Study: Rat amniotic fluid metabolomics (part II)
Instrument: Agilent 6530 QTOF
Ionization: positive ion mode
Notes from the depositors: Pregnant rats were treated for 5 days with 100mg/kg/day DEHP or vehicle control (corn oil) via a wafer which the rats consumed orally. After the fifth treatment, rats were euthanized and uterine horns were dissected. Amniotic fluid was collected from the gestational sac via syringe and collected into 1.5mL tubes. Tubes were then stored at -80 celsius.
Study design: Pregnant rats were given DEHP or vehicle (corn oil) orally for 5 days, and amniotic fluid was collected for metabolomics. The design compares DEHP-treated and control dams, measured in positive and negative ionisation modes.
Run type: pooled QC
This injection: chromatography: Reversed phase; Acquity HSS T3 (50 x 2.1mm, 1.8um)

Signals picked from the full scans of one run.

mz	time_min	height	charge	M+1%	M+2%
558.851	0.51	4.2e3	-	-	-
147.113	0.52	2.3e4	-	-	-
133.097	0.52	9.8e3	-	-	-
130.086	0.52	6.5e3	-	-	-
116.071	0.52	5.0e3	-	-	-
282.905	0.53	1.8e4	-	-	-
266.928	0.53	1.8e4	-	-	-
64.017	0.53	1.2e4	-	-	-
380.906	0.53	3.9e3	-	-	-
356.910	0.54	2.1e4	-	-	-
204.957	0.54	1.5e4	-	-	-
304.896	0.54	1.4e4	-	-	-
418.880	0.54	1.1e4	-	-	-
486.868	0.54	1.1e4	-	-	-
470.891	0.54	1.1e4	-	-	-
622.842	0.54	7.7e3	-	-	-
424.897	0.54	2.9e4	-	-	-
408.920	0.54	1.8e4	-	-	-
174.938	0.54	1.1e4	-	-	-
106.951	0.54	1.0e4	-	-	-
514.875	0.54	7.3e3	-	-	-
122.925	0.54	5.5e3	-	-	-
169.094	0.54	4.0e3	-	-	-
352.898	0.55	1.4e4	-	-	-
488.876	0.55	9.3e3	-	-	-
191.078	0.56	2.4e4	-	-	-
234.895	0.56	9.7e3	-	-	-
177.061	0.56	8.4e3	-	-	-
381.026	0.56	6.2e3	-	-	-
342.869	0.56	5.4e3	-	-	-
400.829	0.56	5.1e3	-	-	-
402.828	0.56	4.7e3	-	-	-
148.936	0.56	4.4e3	-	-	-
403.009	0.56	4.0e3	-	-	-
274.882	0.56	4.0e3	-	-	-
396.996	0.56	3.9e3	-	-	-
197.101	0.59	5.2e3	-	-	-
114.893	0.59	5.0e3	-	-	-
264.853	0.59	4.8e3	-	-	-
318.948	0.62	1.9e4	-	-	-
